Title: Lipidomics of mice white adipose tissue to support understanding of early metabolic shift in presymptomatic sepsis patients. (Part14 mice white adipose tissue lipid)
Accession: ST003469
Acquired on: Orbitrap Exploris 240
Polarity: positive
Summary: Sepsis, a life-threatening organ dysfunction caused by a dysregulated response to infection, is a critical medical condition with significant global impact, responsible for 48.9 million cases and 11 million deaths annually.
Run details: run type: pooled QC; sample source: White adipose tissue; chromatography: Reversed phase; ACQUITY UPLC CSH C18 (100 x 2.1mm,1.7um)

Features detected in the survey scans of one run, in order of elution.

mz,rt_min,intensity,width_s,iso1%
635.129,3.24,4.3e6,4,52
359.028,3.24,3.8e6,4,22
564.251,3.24,3.3e6,3,52
203.086,3.24,2.2e6,6,-
543.133,3.24,1.6e6,3,46
462.146,3.24,1.2e6,3,-
341.019,3.24,1.2e6,3,-
281.053,3.24,9.9e5,7,-
686.235,3.26,4.5e6,3,60
672.219,3.26,2.8e6,3,62
651.101,3.26,2.0e6,3,55
475.004,3.26,7.9e5,5,-
595.134,3.27,4.3e6,3,-
523.096,3.27,4.1e6,4,50
596.134,3.27,2.9e6,4,58
563.074,3.27,8.2e5,6,-
537.149,3.28,6.0e6,5,-
415.037,3.28,5.6e6,4,44
391.284,3.28,4.5e6,4,20
538.149,3.28,3.7e6,4,-
559.131,3.28,2.6e6,5,46
464.374,3.28,2.5e6,4,29
539.147,3.28,2.2e6,5,-
581.193,3.28,8.8e5,3,-
436.342,3.28,6.3e5,3,-
582.208,3.29,5.7e6,5,53
575.105,3.29,2.0e6,5,57
536.165,3.29,1.4e6,4,-
579.196,3.29,1.2e6,3,-
580.193,3.29,1.1e6,4,-
240.096,3.29,8.4e5,30,-
431.068,3.30,4.3e6,4,34
596.223,3.30,3.2e6,7,52
505.086,3.30,2.2e6,4,44
834.274,3.30,1.2e6,3,74
552.161,3.30,1.0e6,3,-
806.244,3.30,9.9e5,5,-
489.055,3.30,9.6e5,4,41
643.211,3.30,8.8e5,4,54
807.245,3.30,8.5e5,3,54
621.101,3.30,8.3e5,4,-
563.166,3.30,6.0e5,3,-
764.159,3.31,3.9e6,3,67
684.257,3.31,3.3e6,4,54
672.243,3.31,1.6e6,6,55
653.125,3.31,1.5e6,8,48
241.074,3.31,1.4e6,3,-
642.210,3.31,1.3e6,4,-
379.321,3.31,8.4e5,9,-
688.162,3.32,5.9e6,6,67
671.135,3.32,1.2e6,4,68
729.121,3.32,7.2e5,3,-
792.191,3.32,7.0e5,4,72
716.193,3.32,6.6e5,5,-
633.150,3.33,2.0e6,5,52
416.373,3.34,3.9e6,3,23
393.298,3.34,3.8e6,3,24
259.190,3.34,3.0e6,3,14
649.124,3.34,1.6e6,7,61
868.188,3.34,1.4e6,5,83
430.389,3.34,1.2e6,4,20
409.272,3.34,1.1e6,3,-
594.159,3.35,6.2e6,5,-
840.157,3.35,4.9e6,4,68
595.157,3.35,4.0e6,4,43
444.405,3.35,3.3e6,4,32
896.220,3.35,2.2e6,5,89
241.180,3.35,6.1e5,3,-
381.337,3.36,1.0e6,3,29
398.363,3.36,8.7e5,3,21
690.138,3.38,3.2e6,3,62
211.206,3.38,6.6e5,9,20
839.179,3.38,6.3e5,8,-
588.447,3.39,6.7e5,4,35
838.178,3.39,6.7e5,11,-
778.211,3.41,6.8e6,4,67
524.130,3.41,2.3e6,4,47
613.145,3.41,1.6e6,3,-
452.446,3.41,1.4e6,4,28
598.112,3.41,6.3e5,5,-
508.103,3.41,6.1e5,3,-
806.243,3.42,9.4e5,4,-
834.275,3.42,6.5e5,5,-
582.171,3.42,6.2e5,7,54
506.209,3.44,2.2e6,3,46
499.107,3.44,1.2e6,3,35
375.095,3.44,1.1e6,4,-
299.062,3.45,7.8e6,5,21
723.588,3.45,6.1e6,5,51
670.242,3.45,5.5e6,5,57
684.257,3.45,4.4e6,4,58
461.151,3.45,4.2e6,4,43
298.082,3.45,3.0e6,4,-
649.124,3.45,2.5e6,4,54
482.173,3.45,2.2e6,4,19
281.051,3.45,2.2e6,5,20
299.078,3.45,2.0e6,4,25
221.084,3.45,1.8e6,4,-
239.095,3.45,1.8e6,4,-
362.298,3.46,6.2e6,4,40
429.089,3.46,5.7e6,4,40
612.168,3.46,5.5e6,4,63
202.078,3.46,4.2e6,5,-
447.099,3.46,2.7e6,4,46
415.037,3.46,1.6e6,4,36
203.086,3.46,1.1e6,5,-
503.107,3.47,4.0e6,3,39
656.191,3.47,2.5e6,3,45
640.231,3.47,2.0e6,4,65
566.176,3.47,1.2e6,3,-
697.099,3.47,7.8e5,3,36
651.102,3.48,6.4e6,4,65
672.218,3.48,6.3e6,4,67
523.096,3.48,5.0e6,3,44
686.234,3.48,3.3e6,4,-
687.235,3.48,2.6e6,4,65
563.074,3.48,2.6e6,4,47
579.105,3.48,2.2e6,4,-
580.106,3.48,1.8e6,3,50
475.003,3.48,1.4e6,3,48
562.387,3.48,7.4e5,4,-
674.286,3.48,7.0e5,5,-
655.195,3.48,6.4e5,4,-
644.188,3.48,5.9e5,4,66
688.162,3.51,2.4e6,5,61
671.135,3.52,1.5e6,4,69
207.174,3.52,9.8e5,4,-
780.210,3.53,3.3e6,4,-
716.193,3.53,1.3e6,3,59
653.128,3.53,1.3e6,3,63
806.243,3.53,9.2e5,4,81
512.467,3.53,7.3e5,4,36
718.170,3.54,2.8e6,3,59
746.204,3.54,2.1e6,3,69
379.321,3.55,1.1e6,3,-
896.221,3.55,1.1e6,5,76
732.186,3.55,8.8e5,3,57
695.095,3.55,6.4e5,3,70
840.160,3.56,8.9e5,5,-
224.128,3.56,8.6e5,31,-
211.206,3.56,7.4e5,6,-
546.407,3.57,2.2e6,4,42
473.318,3.57,1.3e6,5,-
584.451,3.57,1.0e6,4,32
841.158,3.57,9.3e5,5,77
564.160,3.58,1.4e6,5,56
505.086,3.58,1.1e6,8,-
632.194,3.58,9.8e5,10,-
640.231,3.58,8.7e5,4,-
580.192,3.59,8.0e6,4,47
202.078,3.59,7.5e6,4,10
503.107,3.59,6.8e6,4,41
297.082,3.59,6.5e6,5,19
559.074,3.59,5.2e6,4,46
300.061,3.59,4.0e6,5,-
281.052,3.59,3.9e6,5,21
225.043,3.59,3.0e6,4,-
539.091,3.59,1.9e6,4,-
301.058,3.59,1.7e6,5,23
543.101,3.59,1.6e6,3,28
203.086,3.59,1.5e6,4,-
224.063,3.59,1.4e6,4,-
539.188,3.59,1.3e6,5,-
227.022,3.59,1.2e6,3,-
248.059,3.59,8.6e5,4,-
506.087,3.59,6.7e5,7,-
369.429,3.59,6.6e5,4,-
489.056,3.59,6.3e5,4,125
360.363,3.59,5.8e5,41,-
283.030,3.59,5.8e5,5,-
341.109,3.59,5.7e5,7,-
368.425,3.60,1.6e6,5,-
539.102,3.60,1.3e6,4,-
225.061,3.60,1.0e6,5,-
522.077,3.60,9.1e5,4,-
552.160,3.61,1.6e6,4,53
803.141,3.61,1.4e6,3,29
852.230,3.61,1.3e6,3,-
838.178,3.61,1.3e6,4,82
853.232,3.61,1.2e6,5,82
449.399,3.61,6.3e5,5,-
786.507,3.61,6.2e5,5,-
688.198,3.63,2.1e6,3,71
388.394,3.63,1.3e6,42,-
535.133,3.63,6.3e5,3,-
723.588,3.64,6.8e6,4,45
362.298,3.64,3.1e6,5,48
499.107,3.64,1.3e6,3,34
688.162,3.66,4.7e6,5,62
716.193,3.67,8.6e5,5,62
598.111,3.67,6.4e5,5,48
614.179,3.67,5.9e5,5,61
484.436,3.68,1.0e6,4,33
312.326,3.68,9.6e5,4,21
562.402,3.68,9.5e5,4,37
476.329,3.70,7.0e6,3,27
504.360,3.70,6.8e6,3,-
459.302,3.70,6.8e6,3,31
762.180,3.70,3.2e6,5,73
745.154,3.70,1.0e6,4,-
481.284,3.70,9.4e5,2,-
746.154,3.70,8.3e5,4,74
560.423,3.71,9.6e5,3,-
225.060,3.74,5.2e6,6,-
268.978,3.76,8.0e6,4,-
227.022,3.76,5.5e6,5,-
652.146,3.76,4.7e6,4,-
224.063,3.77,7.9e6,4,-
704.109,3.77,7.6e6,6,-
729.225,3.77,7.1e6,6,-
743.240,3.77,5.2e6,6,-
227.451,3.77,3.9e6,5,-
248.059,3.77,3.8e6,7,-
718.229,3.77,3.5e6,7,-
503.107,3.77,2.8e6,7,-
651.146,3.78,6.5e6,6,-
281.051,3.78,5.2e6,5,-
577.126,3.78,2.6e6,5,-
341.018,3.79,4.0e6,6,-
762.179,3.81,4.3e6,4,76
634.151,3.82,1.7e6,3,-
649.123,3.83,2.0e6,4,-
736.241,3.83,1.4e6,3,-
658.226,3.84,2.3e6,3,-
656.227,3.85,4.8e6,5,-
852.231,3.85,1.8e6,3,-
238.099,3.85,1.4e6,20,-
539.146,3.85,8.3e5,14,-
774.250,3.85,6.3e5,3,-
716.229,3.86,4.7e6,11,63
554.176,3.86,3.5e6,34,-
572.422,3.86,2.7e6,5,-
853.231,3.86,1.6e6,3,-
388.394,3.86,1.3e6,20,-
403.318,3.86,1.3e6,4,-
398.363,3.86,1.1e6,3,-
719.228,3.86,1.1e6,5,-
224.128,3.86,9.7e5,38,-
419.292,3.86,5.9e5,3,-
381.336,3.87,4.6e6,3,27
454.426,3.87,1.9e6,4,24
354.409,3.87,1.8e6,4,26
499.333,3.87,9.5e5,3,-
440.410,3.87,7.0e5,7,-
612.164,3.88,1.9e6,6,-
538.145,3.88,1.2e6,12,-
669.156,3.90,3.2e6,3,-
670.156,3.90,2.4e6,3,63
762.256,3.90,9.9e5,3,51
709.145,3.91,1.4e6,3,69
556.174,3.91,1.2e6,36,-
492.193,3.91,1.0e6,5,39
840.158,3.91,7.4e5,3,82
338.342,3.95,2.5e6,4,22
340.394,3.96,3.2e6,5,21
582.171,3.96,1.1e6,3,52
211.206,3.96,9.3e5,4,-
670.176,3.96,6.1e5,5,-
744.224,3.97,4.7e6,4,65
716.193,3.97,4.1e6,5,63
653.124,3.97,7.8e5,6,61
410.318,4.00,3.0e6,4,28
432.300,4.00,1.1e6,4,20
738.507,4.00,6.0e5,7,53
612.165,4.02,1.7e6,7,-
836.254,4.04,2.1e6,3,69
808.222,4.04,1.8e6,3,59
864.195,4.04,7.0e5,5,-
764.523,4.04,6.8e5,5,43
594.158,4.05,2.6e6,5,-
780.190,4.05,2.5e6,4,73
850.179,4.05,2.4e6,5,72
586.439,4.05,1.4e6,4,49
611.167,4.05,1.2e6,6,-
730.210,4.05,9.4e5,8,70
765.181,4.05,8.6e5,8,45
760.254,4.06,8.1e6,5,71
709.148,4.06,5.8e6,5,62
746.238,4.06,5.7e6,5,69
505.387,4.06,1.4e6,3,33
840.158,4.06,1.4e6,4,67
805.120,4.06,1.3e6,4,76
597.114,4.06,1.2e6,4,58
528.462,4.06,1.1e6,3,33
507.402,4.06,1.0e6,4,-
513.349,4.06,1.0e6,4,35
896.219,4.06,9.3e5,4,87
868.189,4.06,8.9e5,4,85
711.201,4.06,8.2e5,4,-
865.195,4.06,7.0e5,5,63
556.494,4.06,6.9e5,3,41
712.203,4.06,6.5e5,4,64
878.210,4.06,6.5e5,5,81
725.121,4.07,2.5e6,5,60
257.211,4.07,1.6e6,3,22
579.104,4.07,7.4e5,6,49
221.190,4.08,7.6e5,4,-
203.179,4.08,6.4e5,4,-
459.383,4.08,5.7e5,5,31
598.148,4.09,3.7e6,3,-
429.089,4.09,1.9e6,7,39
538.181,4.10,8.3e6,5,50
504.441,4.10,2.7e6,5,41
211.206,4.10,1.3e6,5,-
447.099,4.10,9.0e5,5,37
431.068,4.10,8.5e5,6,-
492.405,4.10,8.1e5,20,-
255.195,4.11,4.5e6,3,17
237.185,4.11,3.9e6,3,17
532.473,4.11,3.8e6,5,40
476.410,4.11,2.0e6,5,32
664.286,4.11,1.4e6,4,67
908.294,4.11,1.3e6,5,83
518.457,4.11,1.2e6,5,34
481.365,4.11,1.1e6,5,36
419.316,4.11,1.0e6,11,40
880.262,4.11,1.0e6,5,84
634.151,4.11,6.2e5,5,-
651.148,4.12,6.3e5,4,-
732.246,4.14,7.9e6,4,42
685.186,4.14,6.0e6,4,65
577.127,4.14,4.0e6,4,58
489.055,4.14,3.9e6,4,35
723.143,4.14,3.7e6,5,64
707.170,4.14,3.6e6,4,65
613.165,4.14,1.4e6,6,-
637.185,4.14,1.3e6,3,-
684.202,4.14,1.1e6,5,-
312.326,4.14,6.8e5,3,-
746.262,4.15,2.2e6,4,-
760.276,4.15,1.5e6,3,-
761.277,4.15,1.4e6,5,-
355.070,4.16,3.6e6,8,29
820.220,4.16,8.6e5,5,-
766.157,4.16,7.6e5,4,-
638.270,4.17,6.6e6,5,63
373.098,4.17,2.9e6,5,22
536.165,4.17,2.7e6,5,29
203.086,4.17,2.1e6,6,-
579.198,4.17,2.0e6,5,38
300.061,4.17,1.9e6,4,-
281.053,4.17,1.7e6,5,-
610.239,4.17,1.4e6,5,53
716.229,4.17,1.3e6,5,67
223.060,4.17,9.6e5,3,-
601.181,4.17,9.4e5,5,-
359.028,4.17,8.4e5,6,-
301.059,4.17,7.5e5,6,-
602.179,4.17,7.3e5,5,-
227.022,4.17,5.7e5,6,-
617.153,4.18,2.9e6,5,-
209.102,4.18,2.5e6,4,-
600.146,4.18,2.2e6,9,43
618.154,4.18,1.9e6,4,-
415.037,4.18,1.6e6,4,34
619.152,4.18,1.3e6,5,-
623.236,4.18,1.2e6,5,-
652.284,4.18,9.5e5,4,-
227.451,4.18,7.0e5,5,-
622.238,4.18,6.4e5,5,-
603.174,4.18,6.2e5,6,-
503.888,4.19,4.2e6,5,55
1006.768,4.19,1.3e6,5,63
850.179,4.21,1.7e6,3,78
878.210,4.21,1.1e6,3,77
461.323,4.21,9.0e5,5,-
658.225,4.22,1.4e6,8,-
732.186,4.22,1.1e6,3,69
633.150,4.22,1.0e6,12,-
649.125,4.22,9.6e5,7,-
537.148,4.22,6.2e5,11,-
670.242,4.23,3.3e6,17,60
852.230,4.27,6.1e6,5,79
778.212,4.27,1.3e6,4,-
780.210,4.27,9.5e5,4,49
431.068,4.27,9.3e5,6,39
653.124,4.27,9.2e5,5,49
685.187,4.28,7.8e6,5,62
758.276,4.28,4.9e6,5,69
505.087,4.28,3.2e6,5,45
723.143,4.28,2.8e6,5,66
707.169,4.28,2.5e6,5,66
745.262,4.28,2.3e6,7,-
779.210,4.28,1.0e6,4,-
747.262,4.28,8.6e5,6,41
690.450,4.28,6.6e5,6,45
521.118,4.29,1.4e6,5,49
806.243,4.29,9.7e5,5,73
880.262,4.29,7.8e5,5,88
223.064,4.31,1.6e6,13,-
538.181,4.32,6.1e6,5,48
431.104,4.32,8.5e5,4,40
566.212,4.32,6.4e5,5,53
656.190,4.33,9.2e5,7,-
482.457,4.33,9.2e5,4,31
454.426,4.33,8.3e5,4,28
598.149,4.34,2.8e6,5,52
426.394,4.34,1.5e6,4,25
409.368,4.34,1.0e6,5,41
926.249,4.36,1.7e6,5,85
